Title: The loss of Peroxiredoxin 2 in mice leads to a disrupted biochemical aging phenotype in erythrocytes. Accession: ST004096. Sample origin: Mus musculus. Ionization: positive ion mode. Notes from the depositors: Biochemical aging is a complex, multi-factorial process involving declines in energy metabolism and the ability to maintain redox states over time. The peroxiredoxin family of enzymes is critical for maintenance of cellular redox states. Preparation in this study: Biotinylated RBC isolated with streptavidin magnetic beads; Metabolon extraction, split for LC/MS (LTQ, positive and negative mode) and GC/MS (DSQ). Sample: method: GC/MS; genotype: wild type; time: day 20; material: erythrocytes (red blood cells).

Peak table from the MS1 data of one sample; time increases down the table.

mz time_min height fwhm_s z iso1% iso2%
115.0 3.17 2.1e5 1 - - -
130.2 3.17 1.4e5 2 - - -
131.9 3.17 1.3e5 1 - - -
94.6 3.17 1.1e5 1 - - -
123.0 3.17 9.7e4 1 - - -
113.5 3.17 8.7e4 1 - - -
91.0 3.17 7.7e4 2 - - -
136.3 3.17 6.2e4 1 - - -
137.9 3.17 6.2e4 1 - - -
183.1 3.17 2.6e5 1 1 23 -
137.0 3.17 2.3e5 1 - - -
65.1 3.17 2.2e5 1 - - -
139.0 3.17 2.1e5 1 1 19 14
67.0 3.17 1.9e5 1 - - -
182.0 3.17 1.8e5 1 - - -
144.3 3.17 1.6e5 2 - - -
103.0 3.17 1.5e5 1 - - -
101.1 3.17 1.4e5 1 - - -
63.2 3.17 1.3e5 3 - - -
51.1 3.17 1.1e5 2 - - -
95.1 3.17 1.1e5 1 - - -
102.1 3.17 9.6e4 1 - - -
62.2 3.17 7.1e4 2 - - -
125.1 3.17 6.4e4 1 - - -
60.8 3.17 6.3e4 3 - - -
66.5 3.18 1.6e5 2 - - -
92.3 3.18 9.0e4 1 - - -
107.2 3.18 8.1e4 2 - - -
176.3 3.18 6.5e4 2 - - -
89.2 3.19 6.6e4 1 - - -
99.6 3.20 2.0e5 2 - - -
119.6 3.20 1.1e5 2 - - -
145.6 3.21 9.3e4 2 - - -
146.5 3.21 1.7e5 2 - - -
186.5 3.21 9.8e4 2 - - -
132.6 3.21 7.1e4 2 - - -
85.5 3.22 6.6e4 2 - - -
60.1 3.23 7.1e4 2 - - -
122.1 3.24 6.0e4 2 1 17 -
54.1 3.24 6.2e4 1 - - -
